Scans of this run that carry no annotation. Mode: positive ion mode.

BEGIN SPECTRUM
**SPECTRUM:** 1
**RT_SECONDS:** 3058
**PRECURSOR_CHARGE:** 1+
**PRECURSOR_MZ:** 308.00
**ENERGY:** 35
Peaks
272.72;1
281.01;1
289.84;1
290.91;1
297.88;1
307.60;999
END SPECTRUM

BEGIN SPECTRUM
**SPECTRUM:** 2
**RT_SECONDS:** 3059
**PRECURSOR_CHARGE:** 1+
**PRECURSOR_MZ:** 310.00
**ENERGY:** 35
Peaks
180.95;54
213.85;117
245.30;240
251.76;214
281.76;454
282.71;464
291.88;999
293.12;359
END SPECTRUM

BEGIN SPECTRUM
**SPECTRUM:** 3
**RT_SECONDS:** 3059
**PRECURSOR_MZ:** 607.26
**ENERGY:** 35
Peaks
606.90;999
END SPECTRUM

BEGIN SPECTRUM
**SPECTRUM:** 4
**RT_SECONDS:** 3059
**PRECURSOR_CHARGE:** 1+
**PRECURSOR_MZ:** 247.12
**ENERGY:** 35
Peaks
228.58;999
END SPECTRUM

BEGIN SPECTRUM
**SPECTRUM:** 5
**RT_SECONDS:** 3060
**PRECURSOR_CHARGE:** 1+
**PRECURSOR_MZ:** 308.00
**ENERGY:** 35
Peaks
211.92;70
225.97;234
263.83;183
266.33;340
271.95;622
272.95;144
279.85;214
288.33;610
290.78;999
END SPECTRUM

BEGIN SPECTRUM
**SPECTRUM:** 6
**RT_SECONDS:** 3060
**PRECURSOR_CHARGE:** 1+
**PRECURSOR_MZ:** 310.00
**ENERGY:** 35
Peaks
221.94;67
243.85;592
251.78;188
264.00;280
281.84;176
291.93;999
300.72;269
END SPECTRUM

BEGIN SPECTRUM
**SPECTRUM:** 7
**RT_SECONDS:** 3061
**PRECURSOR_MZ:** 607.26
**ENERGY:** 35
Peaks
606.90;999
END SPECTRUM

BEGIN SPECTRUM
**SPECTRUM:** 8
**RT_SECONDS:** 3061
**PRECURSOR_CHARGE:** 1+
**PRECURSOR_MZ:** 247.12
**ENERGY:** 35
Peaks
228.58;180
236.95;19
247.51;999
END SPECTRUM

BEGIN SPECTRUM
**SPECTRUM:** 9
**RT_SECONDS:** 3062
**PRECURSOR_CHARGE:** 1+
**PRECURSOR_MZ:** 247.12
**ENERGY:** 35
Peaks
218.84;199
229.83;999
END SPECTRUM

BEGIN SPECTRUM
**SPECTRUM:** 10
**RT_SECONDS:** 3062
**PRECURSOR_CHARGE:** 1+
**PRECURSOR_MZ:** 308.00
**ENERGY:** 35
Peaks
140.87;66
264.00;480
265.88;201
287.05;332
290.72;999
299.79;845
END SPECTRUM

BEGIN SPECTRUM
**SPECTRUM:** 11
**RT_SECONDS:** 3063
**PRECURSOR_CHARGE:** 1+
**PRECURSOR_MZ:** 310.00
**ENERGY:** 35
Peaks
275.04;253
277.91;999
281.70;950
286.25;417
293.30;279
END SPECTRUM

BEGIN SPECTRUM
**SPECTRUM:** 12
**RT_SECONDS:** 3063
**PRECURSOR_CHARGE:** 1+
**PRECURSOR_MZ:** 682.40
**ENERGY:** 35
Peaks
246.61;999
367.62;41
400.65;46
402.41;51
483.87;38
510.74;44
524.93;70
550.68;30
592.40;81
618.84;73
646.78;54
648.24;71
661.06;48
662.69;128
663.50;143
664.70;240
665.74;51
673.69;46
END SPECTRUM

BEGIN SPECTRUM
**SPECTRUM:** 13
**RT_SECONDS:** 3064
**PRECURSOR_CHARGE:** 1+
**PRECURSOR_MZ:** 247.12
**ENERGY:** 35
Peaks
238.00;999
END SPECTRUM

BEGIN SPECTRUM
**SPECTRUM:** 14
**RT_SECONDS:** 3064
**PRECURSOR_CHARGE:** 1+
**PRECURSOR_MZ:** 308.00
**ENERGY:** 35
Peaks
280.77;230
287.73;239
290.81;999
299.80;827
END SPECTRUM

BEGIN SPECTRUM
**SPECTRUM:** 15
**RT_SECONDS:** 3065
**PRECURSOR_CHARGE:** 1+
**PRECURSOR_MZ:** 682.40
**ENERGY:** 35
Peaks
210.48;52
246.69;999
392.92;55
396.83;54
502.48;71
525.04;51
559.11;103
563.28;37
604.71;40
645.60;36
646.41;135
647.04;48
661.93;96
662.88;175
663.65;208
664.54;74
674.93;73
682.08;559
END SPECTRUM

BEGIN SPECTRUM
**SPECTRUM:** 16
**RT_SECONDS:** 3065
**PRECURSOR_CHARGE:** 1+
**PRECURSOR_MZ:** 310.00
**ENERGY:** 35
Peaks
185.78;109
263.78;131
281.70;175
292.15;999
END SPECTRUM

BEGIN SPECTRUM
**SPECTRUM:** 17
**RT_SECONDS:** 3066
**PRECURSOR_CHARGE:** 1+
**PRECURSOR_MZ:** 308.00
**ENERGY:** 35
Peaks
272.86;177
279.69;997
284.28;177
289.68;999
290.97;653
292.09;551
299.77;958
END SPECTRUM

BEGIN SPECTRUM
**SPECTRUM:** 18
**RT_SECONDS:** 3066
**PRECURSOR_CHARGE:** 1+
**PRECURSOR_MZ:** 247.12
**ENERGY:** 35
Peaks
226.12;135
228.51;999
237.28;28
END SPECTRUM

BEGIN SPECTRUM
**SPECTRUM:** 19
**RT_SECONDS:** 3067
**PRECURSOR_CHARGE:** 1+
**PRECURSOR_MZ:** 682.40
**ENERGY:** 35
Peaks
246.72;999
312.82;63
324.93;60
464.60;84
578.66;67
586.10;65
600.86;80
607.16;59
622.43;51
627.98;70
646.60;211
654.33;69
660.27;54
662.26;102
663.14;64
664.60;361
673.20;116
675.81;212
END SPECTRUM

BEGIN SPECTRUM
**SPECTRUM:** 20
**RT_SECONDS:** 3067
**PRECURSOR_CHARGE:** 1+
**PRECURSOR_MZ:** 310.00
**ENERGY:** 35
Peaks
251.77;175
281.79;386
291.74;999
END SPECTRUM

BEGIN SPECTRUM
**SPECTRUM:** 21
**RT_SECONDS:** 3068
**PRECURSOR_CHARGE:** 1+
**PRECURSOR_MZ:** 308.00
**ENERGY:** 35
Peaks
234.93;517
272.24;999
280.23;914
END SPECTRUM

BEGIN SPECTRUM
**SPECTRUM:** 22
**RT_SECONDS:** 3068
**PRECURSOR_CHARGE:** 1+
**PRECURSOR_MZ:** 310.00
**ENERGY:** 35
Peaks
139.91;329
267.73;999
274.06;402
281.97;674
END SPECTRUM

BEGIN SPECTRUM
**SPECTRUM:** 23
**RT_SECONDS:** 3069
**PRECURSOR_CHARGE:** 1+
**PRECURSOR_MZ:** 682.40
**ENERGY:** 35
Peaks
246.66;999
353.46;70
395.14;58
400.72;36
414.05;31
437.00;53
558.14;78
558.97;66
580.07;31
618.96;82
627.60;63
636.49;31
646.78;227
647.54;47
658.93;32
663.18;113
663.95;91
664.78;99
END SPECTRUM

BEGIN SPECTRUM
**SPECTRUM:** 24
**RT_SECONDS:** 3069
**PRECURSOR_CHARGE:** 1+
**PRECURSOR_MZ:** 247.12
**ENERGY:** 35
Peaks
228.64;999
END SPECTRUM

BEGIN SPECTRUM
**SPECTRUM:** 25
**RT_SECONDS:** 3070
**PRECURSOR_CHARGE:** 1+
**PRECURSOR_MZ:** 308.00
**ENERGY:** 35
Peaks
250.10;84
266.70;90
272.71;67
289.92;633
290.69;584
299.91;999
END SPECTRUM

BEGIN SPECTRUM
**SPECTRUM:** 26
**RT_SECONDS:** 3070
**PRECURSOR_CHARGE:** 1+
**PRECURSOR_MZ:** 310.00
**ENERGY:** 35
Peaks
198.82;125
209.81;246
245.79;590
251.72;401
263.79;369
264.90;226
268.70;266
273.78;836
281.75;161
282.81;176
288.73;464
291.83;926
292.93;999
307.94;169
END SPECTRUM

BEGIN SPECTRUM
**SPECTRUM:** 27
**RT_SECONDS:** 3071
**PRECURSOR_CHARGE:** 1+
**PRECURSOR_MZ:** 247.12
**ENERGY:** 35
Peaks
200.80;24
210.86;28
228.56;999
END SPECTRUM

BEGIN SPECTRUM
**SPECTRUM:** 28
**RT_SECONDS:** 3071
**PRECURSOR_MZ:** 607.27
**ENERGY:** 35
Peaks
606.88;999
END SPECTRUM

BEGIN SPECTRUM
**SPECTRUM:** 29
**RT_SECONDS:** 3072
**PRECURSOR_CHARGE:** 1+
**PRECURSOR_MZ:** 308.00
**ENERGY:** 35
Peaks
279.77;347
280.79;518
290.73;999
299.97;681
END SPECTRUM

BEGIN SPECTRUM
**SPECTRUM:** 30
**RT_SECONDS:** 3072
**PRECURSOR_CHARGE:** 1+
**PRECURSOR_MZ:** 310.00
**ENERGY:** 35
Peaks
251.79;332
264.91;457
290.95;220
291.72;999
299.90;171
END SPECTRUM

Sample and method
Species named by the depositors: Solanum lycopersicum
MS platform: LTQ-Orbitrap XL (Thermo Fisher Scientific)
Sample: ecotype: Micro-Tom; cultivar: Micro-Tom; tissue: fruit; dev stage: stage 3 fruit; organism: Solanum lycopersicum
Project: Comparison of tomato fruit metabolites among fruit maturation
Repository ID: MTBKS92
